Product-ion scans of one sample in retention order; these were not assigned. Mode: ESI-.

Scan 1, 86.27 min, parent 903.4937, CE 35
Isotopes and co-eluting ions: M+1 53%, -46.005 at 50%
# Peak m/z|norm. int.
537.499|253
563.403|900
609.467|751
653.367|348
735.703|537
751.610|1000
767.382|302
797.070|556
801.374|345
815.737|479
821.307|478
827.203|537
835.392|388
856.506|695
859.229|516
861.151|390
875.713|750
885.598|996

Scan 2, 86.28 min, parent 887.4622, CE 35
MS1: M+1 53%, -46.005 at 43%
# Peak m/z|norm. int.
521.142|129
604.395|453
607.697|159
701.075|154
703.627|127
755.675|115
765.172|240
799.669|146
806.899|249
815.675|88
825.561|173
829.259|227
840.712|239
843.508|539
849.273|217
851.657|135
864.690|389
869.444|1000

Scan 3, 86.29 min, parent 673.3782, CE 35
# Peak m/z|norm. int.
249.083|97
250.089|105
277.344|773
363.175|100
430.409|43
498.707|48
511.004|45
513.204|1000
569.249|75
605.331|211
608.802|60
609.415|52
627.212|692
629.078|663
635.151|61
645.126|51
654.876|239
655.510|152

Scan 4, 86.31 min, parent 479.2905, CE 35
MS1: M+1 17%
# Peak m/z|norm. int.
281.281|1000
461.470|21

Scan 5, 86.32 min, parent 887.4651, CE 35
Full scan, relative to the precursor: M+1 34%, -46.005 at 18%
# Peak m/z|norm. int.
495.598|227
501.277|188
595.298|762
607.237|208
608.791|460
622.836|163
727.147|710
772.053|370
791.359|158
809.625|201
816.139|175
819.482|503
827.372|197
829.882|552
841.434|1000
843.601|163
851.291|201
869.421|345

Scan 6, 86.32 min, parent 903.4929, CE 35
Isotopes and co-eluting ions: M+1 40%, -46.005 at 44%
# Peak m/z|norm. int.
385.079|462
484.186|215
575.751|396
592.461|647
618.559|447
676.791|226
703.225|208
712.644|464
729.343|265
730.573|753
815.820|391
827.290|1000
836.154|453
843.815|370
857.771|494
866.698|543
869.767|750
886.032|787

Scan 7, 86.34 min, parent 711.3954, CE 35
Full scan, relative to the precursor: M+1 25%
# Peak m/z|norm. int.
253.247|145
277.258|1000
278.702|81
385.335|98
387.469|60
443.471|75
455.114|56
505.511|52
512.900|128
587.838|140
627.141|50
647.205|72
665.233|259
667.390|132
673.672|117
692.637|116
693.537|219
709.524|96

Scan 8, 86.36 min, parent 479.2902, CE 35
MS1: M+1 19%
# Peak m/z|norm. int.
197.090|10
281.288|1000

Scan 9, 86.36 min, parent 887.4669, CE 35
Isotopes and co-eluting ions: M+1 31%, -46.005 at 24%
# Peak m/z|norm. int.
289.302|281
417.451|197
533.168|484
555.687|548
591.234|187
653.405|279
697.422|313
721.271|567
746.600|188
755.311|344
783.431|151
797.557|1000
803.104|372
841.494|609
843.349|661
844.813|230
845.778|316
869.305|217

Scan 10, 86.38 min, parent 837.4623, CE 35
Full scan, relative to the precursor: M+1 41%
# Peak m/z|norm. int.
399.210|151
406.970|118
564.144|322
681.631|159
683.773|226
739.325|268
745.363|137
755.166|147
763.737|153
773.062|685
776.769|134
790.535|284
791.544|1000
793.010|460
793.944|148
801.912|115
818.903|560
819.924|330

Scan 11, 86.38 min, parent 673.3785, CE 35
# Peak m/z|norm. int.
253.124|125
277.243|214
361.223|94
475.245|96
513.271|646
521.489|58
560.077|46
563.013|57
589.058|50
605.452|364
626.569|157
629.096|1000
629.703|60
641.411|289
642.519|43
650.149|40
654.753|219
655.523|162

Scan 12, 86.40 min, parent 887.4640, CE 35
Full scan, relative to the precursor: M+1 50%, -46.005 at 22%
# Peak m/z|norm. int.
408.440|135
499.348|39
557.151|57
558.263|52
575.456|160
608.418|192
623.794|106
633.651|135
636.351|71
711.587|59
782.817|74
786.275|118
841.747|1000
842.757|204
844.519|106
852.655|74
860.663|220
870.553|574

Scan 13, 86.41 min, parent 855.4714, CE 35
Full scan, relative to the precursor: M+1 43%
# Peak m/z|norm. int.
289.173|94
524.437|364
567.597|180
605.351|139
691.558|95
740.573|120
765.649|104
780.758|204
783.903|182
800.437|97
808.558|1000
809.389|907
811.169|216
812.027|183
818.583|118
827.066|97
836.311|122
837.887|621

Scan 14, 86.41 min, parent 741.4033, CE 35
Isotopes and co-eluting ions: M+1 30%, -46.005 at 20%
# Peak m/z|norm. int.
429.407|289
505.596|1000
522.155|545
539.197|354
541.322|292
554.578|697
562.377|280
585.098|203
625.493|226
629.574|379
657.470|512
681.748|730
695.521|339
700.342|673
705.633|443
707.541|190
723.467|429
737.475|528

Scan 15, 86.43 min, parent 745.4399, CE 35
# Peak m/z|norm. int.
279.282|885
291.341|107
295.295|225
415.443|177
417.195|79
429.252|107
449.414|164
462.901|91
465.446|99
467.510|87
489.163|314
509.337|724
673.367|167
681.123|1000
699.285|511
700.460|79
701.451|367
727.380|151

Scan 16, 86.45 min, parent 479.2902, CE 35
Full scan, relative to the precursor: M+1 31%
# Peak m/z|norm. int.
197.014|19
215.023|14
281.283|1000
282.324|258

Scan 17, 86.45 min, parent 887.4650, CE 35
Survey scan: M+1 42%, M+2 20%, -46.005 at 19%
# Peak m/z|norm. int.
354.410|151
515.537|178
557.411|164
595.663|165
600.498|287
719.224|101
773.685|128
784.331|127
802.549|138
812.916|278
825.083|157
832.521|528
841.605|124
844.140|527
846.868|232
852.456|1000
853.075|195
870.117|133

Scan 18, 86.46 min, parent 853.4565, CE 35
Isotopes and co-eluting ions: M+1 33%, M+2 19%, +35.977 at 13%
# Peak m/z|norm. int.
289.120|255
498.120|436
513.325|212
553.294|255
560.918|198
598.374|269
652.539|178
731.890|297
759.634|429
805.551|569
806.763|296
807.496|469
810.805|627
813.166|196
817.425|381
835.006|1000
835.773|313
837.734|562

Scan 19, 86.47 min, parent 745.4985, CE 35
# Peak m/z|norm. int.
279.309|759
295.287|312
359.250|103
415.212|336
426.807|121
507.407|246
509.375|835
512.126|105
615.957|95
617.288|78
680.868|1000
681.933|102
699.655|124
701.508|154
703.017|117
709.547|120
714.463|164
727.393|745

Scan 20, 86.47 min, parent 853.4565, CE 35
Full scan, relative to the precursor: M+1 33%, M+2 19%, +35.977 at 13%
# Peak m/z|norm. int.
289.201|53
391.378|43
478.427|146
496.375|49
505.297|169
524.403|121
526.267|36
583.405|60
759.554|93
787.377|129
794.993|74
808.578|1000
809.505|699
811.489|95
824.599|66
833.607|53
837.420|121
841.236|69

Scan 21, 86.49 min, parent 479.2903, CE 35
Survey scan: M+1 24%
# Peak m/z|norm. int.
197.122|18
215.121|10
281.283|1000
282.295|226

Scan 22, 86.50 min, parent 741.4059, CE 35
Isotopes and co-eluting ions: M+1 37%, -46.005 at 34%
# Peak m/z|norm. int.
372.455|222
411.233|237
433.206|208
463.225|375
471.238|219
479.258|247
485.009|266
505.373|1000
590.257|227
657.718|251
669.587|268
677.354|532
684.894|318
694.780|542
696.060|280
705.418|276
723.642|818
725.966|292

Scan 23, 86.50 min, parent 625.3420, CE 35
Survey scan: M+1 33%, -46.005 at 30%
# Peak m/z|norm. int.
312.089|119
371.972|116
435.102|114
465.382|241
495.381|136
497.734|122
507.700|114
525.348|174
536.875|243
549.303|110
569.098|277
579.306|1000
589.324|355
592.758|306
596.153|110
606.881|438
607.669|281
610.138|131

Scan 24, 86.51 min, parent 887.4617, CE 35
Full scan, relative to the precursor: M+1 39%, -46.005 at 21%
# Peak m/z|norm. int.
339.353|488
385.257|634
409.252|625
528.701|481
556.728|521
568.165|848
593.460|1000
689.674|425
709.198|532
742.433|847
781.308|454
786.448|550
823.516|478
828.560|400
842.284|542
852.526|589
869.435|668
870.581|412

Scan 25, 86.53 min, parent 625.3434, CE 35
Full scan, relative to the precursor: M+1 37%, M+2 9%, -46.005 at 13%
# Peak m/z|norm. int.
345.305|55
374.344|117
375.024|69
387.380|118
411.158|52
417.029|46
506.550|55
524.853|143
540.760|61
541.587|109
563.455|63
577.289|47
579.328|1000
581.964|56
590.645|109
605.940|68
607.221|190
617.270|52

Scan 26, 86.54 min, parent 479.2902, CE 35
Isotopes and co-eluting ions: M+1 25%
# Peak m/z|norm. int.
197.030|23
215.049|13
281.300|1000

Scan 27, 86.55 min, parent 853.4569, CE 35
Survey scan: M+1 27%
# Peak m/z|norm. int.
539.437|581
580.394|572
597.274|425
672.401|67
690.470|128
706.572|82
709.691|585
739.543|465
754.544|183
757.459|240
791.905|195
795.956|86
808.148|227
816.700|136
827.007|1000
834.481|679
835.484|227
836.285|696

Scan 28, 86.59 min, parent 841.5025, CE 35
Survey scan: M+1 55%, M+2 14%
# Peak m/z|norm. int.
379.299|135
397.190|1000
547.289|111
563.246|581
581.520|318
657.226|211
671.394|109
681.554|286
689.653|276
706.322|194
711.558|193
713.514|185
769.545|166
792.456|166
795.513|398
797.336|184
822.447|169
823.406|426

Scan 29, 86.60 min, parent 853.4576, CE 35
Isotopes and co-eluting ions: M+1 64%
# Peak m/z|norm. int.
285.262|365
358.349|373
539.413|433
567.337|277
579.218|611
588.219|276
630.891|377
694.707|487
695.533|238
723.600|386
768.973|456
807.325|960
809.279|436
817.310|1000
824.665|519
831.649|979
835.478|315
836.095|430

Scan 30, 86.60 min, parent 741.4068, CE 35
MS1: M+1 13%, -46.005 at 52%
# Peak m/z|norm. int.
389.383|575
448.323|607
529.254|256
545.344|522
555.076|292
591.256|859
595.161|229
617.254|255
628.848|377
657.722|443
677.183|202
687.648|435
695.175|531
695.928|219
697.568|444
703.468|256
722.854|1000
723.477|241

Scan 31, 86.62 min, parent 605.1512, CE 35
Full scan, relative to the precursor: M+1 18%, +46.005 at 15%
# Peak m/z|norm. int.
269.089|1000
269.979|28
274.002|16
311.046|88
373.043|14
407.429|17
431.203|27
443.161|66
455.285|18
461.406|19
473.195|356
529.737|17
545.255|531
558.342|15
563.308|959
564.280|15
569.683|18
587.203|35

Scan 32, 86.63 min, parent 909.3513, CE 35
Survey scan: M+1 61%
# Peak m/z|norm. int.
341.298|384
392.442|286
529.312|358
603.398|283
723.848|253
758.389|344
760.769|299
764.289|447
824.771|916
827.671|493
841.328|288
845.283|1000
862.658|324
869.970|309
877.060|444
890.548|824
891.676|745
900.862|586

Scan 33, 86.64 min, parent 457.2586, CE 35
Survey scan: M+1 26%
# Peak m/z|norm. int.
144.951|1000
162.930|42
197.225|26
311.279|182
315.386|44
341.044|28
349.209|40
372.790|41
374.118|28
383.415|24
411.248|225
413.391|215
415.382|35
419.334|29
426.987|47
429.384|24
435.849|40
439.436|147

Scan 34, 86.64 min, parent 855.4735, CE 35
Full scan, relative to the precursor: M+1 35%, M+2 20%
# Peak m/z|norm. int.
295.175|131
410.451|272
451.269|179
478.421|266
496.552|132
524.390|459
525.207|147
536.032|126
655.932|254
748.301|119
758.395|256
759.596|198
793.286|139
808.507|833
809.443|1000
811.101|424
812.453|188
837.325|545

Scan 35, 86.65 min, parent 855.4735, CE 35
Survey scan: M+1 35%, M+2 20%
# Peak m/z|norm. int.
277.220|226
393.336|134
454.416|256
537.165|145
557.812|152
579.566|1000
677.855|284
731.337|208
746.686|141
761.786|475
772.588|169
777.009|270
781.474|161
799.464|171
810.187|234
811.429|661
839.347|417
847.904|213

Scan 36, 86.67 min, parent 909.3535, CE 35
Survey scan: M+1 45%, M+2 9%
# Peak m/z|norm. int.
586.902|709
642.820|813
648.517|514
686.934|373
696.726|604
738.637|420
812.429|372
819.799|469
830.584|585
833.330|759
834.869|385
845.186|698
863.016|1000
865.610|960
873.264|604
877.649|754
878.660|666
892.289|764

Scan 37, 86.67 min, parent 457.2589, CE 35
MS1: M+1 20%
# Peak m/z|norm. int.
144.984|1000
162.991|70
231.178|22
241.835|15
306.970|18
311.360|111
341.183|30
373.197|20
383.245|28
393.100|56
411.322|119
412.709|35
413.430|180
414.235|21
419.148|32
421.489|14
439.301|147
451.301|31

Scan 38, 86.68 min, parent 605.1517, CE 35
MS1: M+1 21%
# Peak m/z|norm. int.
269.096|1000
297.364|17
311.069|39
371.136|13
401.119|25
443.139|70
455.289|44
472.570|18
473.216|322
543.310|15
545.351|323
558.254|21
561.042|12
563.306|771
564.538|14
586.411|41
587.323|37
591.236|15

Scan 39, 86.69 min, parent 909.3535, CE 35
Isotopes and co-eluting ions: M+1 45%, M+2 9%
# Peak m/z|norm. int.
277.250|276
487.423|633
647.246|798
655.576|452
735.733|691
747.444|525
809.596|1000
843.342|453
845.356|453
846.082|605
862.912|802
863.988|541
868.077|411
875.581|315
881.474|552
883.281|345
891.715|396
892.449|707

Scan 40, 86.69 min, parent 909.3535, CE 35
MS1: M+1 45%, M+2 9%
# Peak m/z|norm. int.
463.345|109
477.765|162
533.811|219
609.376|108
653.343|336
667.049|46
751.519|103
755.665|59
789.253|72
799.442|126
802.085|75
838.824|57
843.434|65
866.590|451
867.544|174
882.681|60
893.096|1000
893.936|177

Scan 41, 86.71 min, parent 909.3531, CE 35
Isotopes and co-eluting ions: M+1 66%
# Peak m/z|norm. int.
436.021|162
453.280|168
556.818|373
600.476|119
659.337|78
698.784|192
729.791|86
733.160|65
735.432|172
764.120|521
805.229|273
824.311|266
825.362|1000
847.060|222
862.717|69
872.738|318
880.836|175
891.202|524

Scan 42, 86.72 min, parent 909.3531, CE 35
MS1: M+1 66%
# Peak m/z|norm. int.
396.455|422
397.449|188
456.228|306
579.538|217
583.469|604
613.547|301
666.339|344
749.048|188
793.053|607
829.420|182
831.597|1000
848.239|851
856.587|465
863.517|624
866.199|545
890.517|219
891.750|787
893.666|385

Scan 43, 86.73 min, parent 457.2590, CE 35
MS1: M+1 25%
# Peak m/z|norm. int.
145.041|1000
162.969|47
254.045|25
255.088|16
273.205|26
293.138|16
303.306|41
311.333|184
351.296|29
353.286|19
356.172|28
371.113|33
393.096|34
411.205|162
413.406|222
421.168|16
439.155|198
440.106|28

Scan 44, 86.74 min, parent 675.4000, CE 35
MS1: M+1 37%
# Peak m/z|norm. int.
215.160|972
279.240|1000
293.348|77
309.954|55
325.335|41
375.274|36
413.248|95
449.023|44
477.359|391
546.039|48
587.436|63
599.259|36
607.258|64
629.115|268
631.400|92
639.418|44
657.275|82
658.222|36

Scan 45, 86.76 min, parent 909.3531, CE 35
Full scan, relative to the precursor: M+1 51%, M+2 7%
# Peak m/z|norm. int.
295.211|275
374.232|682
477.169|236
494.140|272
532.526|86
624.562|635
729.735|87
735.946|703
796.585|332
846.377|103
848.193|506
871.082|112
874.371|95
891.840|908
892.620|1000

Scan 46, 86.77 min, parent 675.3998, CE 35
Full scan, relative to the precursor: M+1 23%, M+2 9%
# Peak m/z|norm. int.
215.197|833
279.294|1000
395.465|74
399.457|22
467.315|27
477.277|549
523.612|19
567.454|23
617.158|34
621.109|25
625.231|21
629.515|50
631.006|100
631.931|50
643.403|79
645.691|25
647.017|24
657.453|41

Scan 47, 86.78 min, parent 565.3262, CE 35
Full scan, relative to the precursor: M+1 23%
# Peak m/z|norm. int.
241.036|16
269.097|29
270.091|24
271.143|89
331.128|43
344.015|16
385.245|15
391.093|15
399.373|12
431.239|11
448.726|13
459.468|12
505.464|1000
519.538|11
529.594|16
547.499|29
549.261|18
555.624|14

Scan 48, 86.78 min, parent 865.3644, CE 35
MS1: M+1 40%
# Peak m/z|norm. int.
268.996|26
545.280|12
583.511|14
587.242|1000
587.866|20
605.252|264
821.654|11
847.396|13

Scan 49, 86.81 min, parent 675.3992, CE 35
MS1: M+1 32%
# Peak m/z|norm. int.
215.169|692
261.321|38
276.729|17
279.343|1000
322.778|18
419.144|22
459.424|45
477.401|236
571.213|31
588.743|35
611.261|29
618.900|22
626.557|19
629.311|44
643.438|79
655.044|35
657.062|59
657.813|70

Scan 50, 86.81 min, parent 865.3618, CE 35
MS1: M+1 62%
# Peak m/z|norm. int.
269.265|27
473.499|11
545.252|14
587.324|1000
605.335|218
803.774|13
819.252|11
836.127|21
842.156|16
847.518|18
848.524|19

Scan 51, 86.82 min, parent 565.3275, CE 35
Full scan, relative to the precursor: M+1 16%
# Peak m/z|norm. int.
269.122|44
271.208|53
283.322|10
295.163|12
432.347|14
433.231|13
473.177|15
481.858|15
487.321|10
489.270|17
505.396|1000
520.381|10
529.228|11
547.281|21

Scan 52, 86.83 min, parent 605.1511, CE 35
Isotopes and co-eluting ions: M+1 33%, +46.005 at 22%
# Peak m/z|norm. int.
269.048|1000
297.227|42
311.166|62
401.081|14
443.336|34
445.526|15
473.213|364
474.053|14
516.662|12
525.620|16
530.969|15
539.095|14
545.245|343
558.328|20
563.340|587
582.800|25
586.982|56
587.848|15

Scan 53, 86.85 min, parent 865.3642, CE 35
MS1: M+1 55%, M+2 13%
# Peak m/z|norm. int.
269.073|29
282.997|19
587.315|1000
605.264|250
665.805|11
814.906|11
819.852|13
837.460|19
846.411|29
847.423|16

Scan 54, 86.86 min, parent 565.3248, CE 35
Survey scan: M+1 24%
# Peak m/z|norm. int.
269.079|78
270.197|74
271.240|99
389.374|24
411.323|21
417.330|17
431.010|17
433.325|40
444.782|28
479.301|32
485.288|19
491.170|37
505.415|1000
519.535|37
520.957|17
538.428|44
546.749|55
547.479|33

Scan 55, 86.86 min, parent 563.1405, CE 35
# Peak m/z|norm. int.
269.072|1000
279.346|20
311.167|56
346.347|15
391.235|20
395.444|27
431.244|256
443.203|48
478.799|23
479.412|37
515.540|29
516.197|208
517.110|17
528.349|18
541.863|17
545.111|33

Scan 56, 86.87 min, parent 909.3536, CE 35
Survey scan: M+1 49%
# Peak m/z|norm. int.
347.403|119
541.640|109
601.329|328
626.536|176
629.199|311
659.188|201
669.834|499
769.411|272
782.542|335
788.308|397
845.114|152
850.899|215
864.314|344
865.080|600
865.784|258
868.118|142
892.346|115
893.619|1000

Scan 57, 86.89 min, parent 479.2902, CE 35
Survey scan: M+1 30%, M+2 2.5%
# Peak m/z|norm. int.
197.021|14
215.082|10
281.311|1000
282.227|11

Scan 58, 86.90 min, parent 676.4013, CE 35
# Peak m/z|norm. int.
215.137|1000
216.216|279
220.050|51
279.213|606
395.102|64
413.176|45
477.382|264
478.449|243
511.314|54
592.444|51
611.857|46
616.232|44
620.244|42
626.045|52
630.348|94
632.422|80
654.014|48
658.250|182

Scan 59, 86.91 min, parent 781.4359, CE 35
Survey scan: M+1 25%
# Peak m/z|norm. int.
257.293|181
279.205|507
368.982|213
424.955|713
439.339|411
455.517|333
574.746|404
586.976|188
593.515|441
644.868|214
687.781|847
693.580|163
705.792|290
731.350|440
735.432|886
737.789|1000
762.346|300
763.353|339

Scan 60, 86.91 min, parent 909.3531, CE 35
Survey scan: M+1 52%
# Peak m/z|norm. int.
425.183|173
443.341|451
533.832|212
571.080|208
713.481|1000
743.732|558
784.471|286
795.678|416
807.751|312
811.750|705
819.237|393
829.391|288
843.257|465
851.007|686
866.731|844
873.113|503
877.287|731
893.165|902

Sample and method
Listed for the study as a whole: Petroselinum crispum, blank sample
MS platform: LTQ-FT (Thermo Fisher Scientific)
Run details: tissue: shoot; treatment: cultivation shelf grown, 15N labeled; organism: Petroselinum crispum; cultivar: Paramount
Study: LC-MS analysis of parsley
